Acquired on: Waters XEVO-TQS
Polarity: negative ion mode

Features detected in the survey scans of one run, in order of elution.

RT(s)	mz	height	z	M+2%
312	174.764	2.1e6	-	-
312	94.611	1.8e6	-	-
312	154.982	1.8e6	-	-
315	140.834	1.3e6	-	-
315	164.521	1.1e6	-	-
315	235.068	9.6e5	-	-
315	178.925	7.5e5	-	-
315	158.567	5.9e5	-	-
317	238.845	3.1e6	-	-
317	201.267	2.2e6	-	-
317	237.437	1.1e6	-	-
317	273.925	1.1e6	-	-
317	234.748	1.1e6	-	-
317	201.459	1.1e6	-	-
317	195.634	1.0e6	-	-
317	201.651	9.5e5	-	-
317	166.634	9.5e5	-	-
317	197.298	6.4e5	-	-
317	118.683	5.6e5	-	-
320	200.755	4.0e6	-	-
320	200.563	3.4e6	-	-
320	200.947	3.2e6	-	-
320	201.075	3.1e6	-	-
320	200.819	3.0e6	-	-
320	240.894	1.6e6	-	-
320	202.804	1.5e6	-	-
320	200.499	1.5e6	-	-
320	201.779	1.4e6	-	-
320	236.540	1.3e6	-	-
320	140.578	9.8e5	-	-
320	273.605	7.8e5	-	-
320	274.630	4.6e5	-	-
323	201.011	3.8e6	-	-
323	201.203	3.7e6	-	-
323	200.627	3.4e6	-	-
323	236.797	1.7e6	-	-
323	255.041	1.2e6	-	-
323	203.700	9.2e5	-	-
323	234.556	6.8e5	-	-
325	201.139	3.2e6	-	-
325	154.918	1.6e6	-	-
325	202.676	1.5e6	-	-
325	201.843	1.1e6	-	-
325	201.523	9.4e5	-	-
325	203.060	7.7e5	-	-
325	274.758	5.7e5	-	-
328	200.691	3.1e6	-	-
328	283.143	1.7e6	-	-
328	236.604	1.7e6	-	-
328	238.781	1.3e6	-	-
328	196.018	1.3e6	-	-
328	236.668	1.3e6	-	-
328	273.989	1.2e6	-	-
328	237.181	1.2e6	-	-
328	166.570	9.5e5	-	-
328	202.292	8.8e5	-	-
328	61.576	8.4e5	-	-
330	201.395	2.0e6	-	-
330	201.971	1.7e6	-	-
330	140.898	1.5e6	-	-
330	202.164	1.3e6	-	-
330	140.642	9.0e5	-	-
330	60.039	8.3e5	-	-
330	195.698	7.7e5	-	-
330	140.706	7.5e5	-	-
330	158.823	7.0e5	-	-
333	172.459	2.2e6	-	-
333	62.152	1.6e6	-	-
333	194.353	1.4e6	-	-
333	202.868	1.4e6	-	-
333	156.967	9.2e5	-	-
333	274.117	8.9e5	-	-
333	202.100	8.5e5	-	-
333	238.077	7.9e5	-	-
333	220.600	3.9e5	-	-
336	114.906	3.4e6	-	-
336	117.147	3.3e6	-	-
336	203.188	1.3e6	-	-
336	119.003	1.1e6	-	-
336	195.314	7.9e5	-	-
336	258.946	5.7e5	-	-
338	240.701	2.0e6	-	-
338	201.331	2.0e6	-	-
338	196.594	1.5e6	-	-
338	202.356	1.1e6	-	-
338	202.740	1.1e6	-	-
338	115.290	1.0e6	-	-
338	241.214	6.5e5	-	-
338	179.053	5.9e5	-	-
341	167.146	1.4e6	-	-
341	203.572	8.8e5	-	-
341	239.933	6.7e5	-	-
344	165.033	1.7e6	-	-
344	202.996	1.3e6	-	-
344	202.228	9.9e5	-	-
344	242.686	9.0e5	-	-
344	159.143	8.3e5	-	-
344	214.711	6.6e5	-	-
344	203.252	6.3e5	-	-
344	316.943	5.4e5	-	-
346	194.994	4.2e6	-	-
346	252.992	1.6e6	-	-
346	196.850	1.4e6	-	-
346	114.522	1.3e6	-	-
346	156.711	7.3e5	-	-
346	282.631	6.1e5	-	-
346	203.316	6.1e5	-	-
349	218.168	3.0e6	-	-
349	217.912	3.0e6	-	-
349	374.874	2.2e6	-	-
349	221.049	1.7e6	-	-
349	237.053	1.4e6	-	-
349	218.424	1.1e6	-	-
349	360.791	1.1e6	-	-
349	218.936	9.5e5	-	-
349	332.626	9.3e5	-	-
349	254.721	9.2e5	-	-
349	283.400	8.6e5	-	-
352	195.122	3.8e6	-	-
352	375.066	3.1e6	-	-
352	217.848	2.9e6	-	-
352	217.656	2.5e6	-	-
352	218.104	2.5e6	-	-
352	218.872	2.2e6	-	-
352	217.528	2.2e6	-	-
352	218.296	2.2e6	-	-
352	218.040	2.0e6	-	-
352	175.340	1.6e6	-	-
352	333.010	1.5e6	-	-
352	221.113	1.3e6	-	-
352	220.984	1.2e6	-	-
352	116.378	7.6e5	-	-
352	220.536	7.4e5	-	-
352	273.797	6.9e5	-	-
352	195.890	6.1e5	-	-
354	175.084	3.4e6	-	-
354	374.682	3.1e6	-	-
354	174.764	3.1e6	-	-
354	94.803	3.1e6	-	-
354	374.746	2.9e6	-	-
354	374.554	2.5e6	-	-
354	375.194	2.3e6	-	-
354	217.720	2.1e6	-	-
354	374.298	1.9e6	-	-
354	374.362	1.8e6	-	-
354	238.461	1.7e6	-	-
354	220.600	1.5e6	-	-
354	61.704	1.3e6	-	-
354	220.920	1.2e6	-	-
354	219.192	1.1e6	-	-
354	332.946	1.1e6	-	-
354	332.690	1.0e6	-	-
354	333.138	1.0e6	-	-
354	132.640	7.4e5	-	-
354	333.202	6.4e5	-	-
354	218.488	5.1e5	-	-
357	375.002	3.4e6	-	-
357	217.464	3.1e6	-	-
357	175.212	3.1e6	-	-
357	374.938	2.9e6	-	-
357	375.130	2.4e6	-	-
357	375.322	1.2e6	-	-
357	219.000	1.2e6	-	-
357	290.825	1.2e6	-	-
357	248.831	1.0e6	-	-
357	375.578	8.8e5	-	-
359	374.810	4.2e6	-	-
359	218.232	2.7e6	-	-
359	374.618	2.6e6	-	-
359	374.490	2.4e6	-	-
359	221.177	1.5e6	-	-
359	332.882	1.5e6	-	-
359	332.754	9.1e5	-	-
359	119.195	8.3e5	-	-
359	248.639	8.2e5	-	-
359	219.128	6.7e5	-	-
362	174.892	3.8e6	-	-
362	175.020	3.2e6	-	-
362	174.508	1.9e6	-	-
362	217.976	1.8e6	-	-
362	218.808	1.6e6	-	-
362	119.003	1.6e6	-	-
362	192.817	6.2e5	-	-
362	248.703	5.9e5	-	-
365	174.700	4.1e6	-	-
365	174.572	3.8e6	-	-
365	174.828	3.5e6	-	-
365	95.252	2.6e6	-	-
365	217.784	2.4e6	-	-
365	253.121	1.8e6	-	-
365	166.634	1.7e6	-	-
365	252.928	1.3e6	-	-
365	195.954	1.3e6	-	-
365	255.361	1.0e6	-	-
365	332.562	7.7e5	-	-
365	219.320	7.7e5	-	-
365	133.088	7.6e5	-	-
365	216.311	7.2e5	-	-
365	254.849	7.1e5	-	-
365	238.013	5.2e5	-	-
365	282.695	3.7e5	-	-
367	172.971	2.9e6	-	-
367	116.955	2.2e6	-	-
367	140.642	1.1e6	-	-
367	218.360	1.1e6	-	-
367	273.349	9.3e5	-	-
367	273.861	7.9e5	-	-
367	132.960	7.6e5	-	-
367	236.732	7.3e5	-	-
367	62.024	6.5e5	-	-
367	195.378	5.4e5	-	-
370	117.211	2.2e6	-	-
370	174.444	2.1e6	-	-
370	155.238	1.2e6	-	-
370	220.792	1.1e6	-	-
370	238.653	7.2e5	-	-
373	174.956	3.2e6	-	-
373	175.276	2.3e6	-	-
373	196.978	1.1e6	-	-
373	274.758	7.6e5	-	-
375	95.059	2.9e6	-	-
375	374.426	2.4e6	-	-
375	217.592	1.9e6	-	-
375	154.406	1.1e6	-	-
375	178.733	9.0e5	-	-
375	254.657	7.4e5	-	-
375	255.617	6.9e5	-	-
375	223.033	4.8e5	-	-
378	164.905	1.1e6	-	-
378	196.786	1.1e6	-	-
378	196.018	9.8e5	-	-
378	196.594	6.8e5	-	-
381	194.289	1.3e6	-	-
381	158.567	7.9e5	-	-
381	264.899	4.0e5	-	-
383	220.664	1.3e6	-	-
383	132.832	1.2e6	-	-
383	238.973	1.1e6	-	-
383	203.316	9.3e5	-	-
383	167.210	8.6e5	-	-
383	164.841	7.6e5	-	-
383	164.969	7.1e5	-	-
383	232.635	5.6e5	-	-
386	174.636	3.8e6	-	-
386	194.930	2.9e6	-	-
386	62.152	1.2e6	-	-
386	239.229	8.6e5	-	-
386	237.501	7.9e5	-	-
386	238.781	5.8e5	-	-
386	238.909	5.3e5	-	-
388	116.827	2.6e6	-	-
388	238.845	1.7e6	-	-
388	197.234	1.6e6	-	-
388	119.067	1.5e6	-	-
388	232.763	1.1e6	-	-
388	219.064	9.5e5	-	-
388	254.785	8.5e5	-	-
388	272.709	8.4e5	-	-
391	197.170	1.7e6	-	-
391	197.042	1.5e6	-	-
391	241.022	1.2e6	-	-
391	239.101	9.3e5	-	-
391	200.883	9.1e5	-	-
391	240.765	7.4e5	-	-
391	275.014	6.8e5	-	-
391	97.044	6.5e5	-	-
391	293.002	6.1e5	-	-
394	174.572	2.4e6	-	-
394	116.955	2.2e6	-	-
394	167.146	1.7e6	-	-
394	196.658	1.4e6	-	-
394	272.773	1.1e6	-	-
394	200.755	1.0e6	-	-
394	219.192	8.7e5	-	-
394	187.055	7.0e5	-	-
394	220.472	6.6e5	-	-
394	118.939	5.6e5	-	-
394	156.839	4.9e5	-	-
396	62.088	1.2e6	-	-
396	254.721	1.1e6	-	-
396	255.041	8.3e5	-	-
396	179.181	7.9e5	-	-
396	235.132	6.8e5	-	-
396	226.810	3.8e5	-	-
399	94.931	2.7e6	-	-
399	172.907	2.5e6	-	-
399	273.541	1.2e6	-	-
399	255.297	8.8e5	-	-
399	165.161	8.8e5	-	-
399	272.581	7.0e5	-	-
399	232.699	5.6e5	-	-
399	240.958	5.5e5	-	-
402	194.674	2.4e6	-	-
402	196.914	1.7e6	-	-
402	274.053	1.3e6	-	-
402	172.395	1.1e6	-	-
402	173.740	9.6e5	-	-
402	173.420	8.5e5	-	-
402	232.956	7.6e5	-	-
402	221.305	7.3e5	-	-
402	164.777	7.2e5	-	-
402	166.442	7.0e5	-	-
402	140.450	6.4e5	-	-
402	505.774	4.9e5	-	-
402	58.439	4.7e5	-	-
404	173.292	1.4e6	-	-
404	173.932	1.2e6	-	-
404	140.962	1.0e6	-	-
404	166.570	9.4e5	-	-
404	114.458	9.1e5	-	-
404	140.706	7.2e5	-	-
404	195.954	6.7e5	-	-
404	283.400	6.4e5	-	-
404	233.212	6.1e5	-	-
404	203.188	5.2e5	-	-
404	283.336	4.9e5	-	-
407	94.867	2.9e6	-	-
407	95.124	2.8e6	-	-
407	154.982	2.0e6	-	-
407	234.556	1.3e6	-	-
407	397.278	6.7e5	-	-
407	211.190	5.4e5	-	-
409	219.256	1.0e6	-	-
409	237.117	8.4e5	-	-
409	119.195	6.6e5	-	-
409	195.314	6.4e5	-	-
409	141.346	6.1e5	-	-
409	158.759	4.8e5	-	-
412	236.861	8.8e5	-	-
412	132.896	7.1e5	-	-
412	232.571	4.9e5	-	-
415	194.674	2.6e6	-	-
415	255.169	7.7e5	-	-
415	96.916	7.0e5	-	-
415	78.990	5.3e5	-	-
417	173.100	3.5e6	-	-
417	195.058	3.2e6	-	-
417	59.335	2.9e6	-	-
417	94.739	2.7e6	-	-
417	166.954	2.2e6	-	-
417	167.018	1.6e6	-	-
417	141.090	1.3e6	-	-
417	232.892	1.0e6	-	-
417	241.214	5.6e5	-	-
417	255.553	4.7e5	-	-
420	195.122	2.4e6	-	-
420	202.548	6.7e5	-	-
420	209.013	6.6e5	-	-
423	172.843	3.4e6	-	-
423	172.651	3.3e6	-	-
423	119.131	8.1e5	-	-
423	58.439	7.5e5	-	-
423	164.457	5.6e5	-	-
425	94.611	2.5e6	-	-
425	117.083	1.5e6	-	-
425	240.445	1.4e6	-	-
425	292.810	7.9e5	-	-
425	220.856	7.8e5	-	-
425	157.031	6.2e5	-	-
425	274.758	5.0e5	-	-
428	173.164	2.8e6	-	-
428	166.698	1.6e6	-	-
428	154.790	1.5e6	-	-
428	196.786	1.2e6	-	-
428	195.698	7.8e5	-	-
428	213.046	5.9e5	-	-
428	255.489	5.0e5	-	-
431	196.658	2.1e6	-	-
431	234.812	2.0e6	-	-
431	233.084	1.6e6	-	-
431	167.274	1.5e6	-	-
431	174.252	1.1e6	-	-
431	178.797	9.7e5	-	-
431	105.815	4.0e5	-	-
433	116.570	1.3e6	-	-
433	105.943	1.0e6	-	-
433	218.104	8.9e5	-	-
433	242.174	8.4e5	-	-
433	235.004	7.1e5	-	-
433	187.248	7.1e5	-	-
433	255.233	6.7e5	-	-
433	256.705	4.1e5	-	-
436	208.821	1.8e6	-	-
436	94.483	1.8e6	-	-
436	232.828	1.5e6	-	-
436	166.890	1.4e6	-	-
436	273.669	1.3e6	-	-
436	115.226	7.4e5	-	-
438	172.523	2.6e6	-	-
438	173.228	2.1e6	-	-
438	200.755	1.3e6	-	-
438	187.119	1.1e6	-	-
438	119.195	1.0e6	-	-
438	191.153	7.6e5	-	-
438	274.117	5.5e5	-	-
441	195.954	1.2e6	-	-
441	286.792	1.1e6	-	-
441	204.852	9.7e5	-	-
441	273.605	8.8e5	-	-
441	240.701	8.1e5	-	-
